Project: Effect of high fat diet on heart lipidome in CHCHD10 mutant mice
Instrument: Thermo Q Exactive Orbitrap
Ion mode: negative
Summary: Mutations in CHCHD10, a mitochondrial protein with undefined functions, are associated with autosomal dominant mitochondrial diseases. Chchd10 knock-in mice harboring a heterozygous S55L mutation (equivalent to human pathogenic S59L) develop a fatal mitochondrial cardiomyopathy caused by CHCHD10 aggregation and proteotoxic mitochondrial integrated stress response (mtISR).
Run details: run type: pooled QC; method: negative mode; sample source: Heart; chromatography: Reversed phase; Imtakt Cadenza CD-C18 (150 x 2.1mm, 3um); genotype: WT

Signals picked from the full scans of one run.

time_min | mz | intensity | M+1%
23.05 | 1452.997 | 4.5e7 | 47
23.05 | 1425.980 | 6.7e6 | 87
23.06 | 1478.008 | 3.1e7 | 82
23.06 | 1505.028 | 3.6e6 | -
23.06 | 1399.963 | 1.2e6 | 84
23.10 | 1504.023 | 4.3e6 | -
23.10 | 1506.034 | 1.8e6 | -
23.10 | 1485.002 | 1.2e6 | -
23.12 | 1483.998 | 1.2e6 | -
23.21 | 1427.995 | 5.8e6 | 85
23.22 | 1401.979 | 2.3e6 | 84
23.23 | 1455.012 | 8.3e6 | 42
23.23 | 1481.027 | 4.6e6 | -
23.27 | 1482.033 | 2.1e6 | -
23.27 | 1507.043 | 1.1e6 | 47
23.39 | 1430.007 | 2.7e6 | 72
23.39 | 1403.995 | 2.8e6 | 81
23.43 | 1457.028 | 1.6e6 | 46
27.43 | 588.898 | 1.4e6 | 11
27.43 | 520.910 | 1.4e6 | 9
27.43 | 452.923 | 1.1e6 | 9
27.43 | 316.948 | 1.0e6 | 6
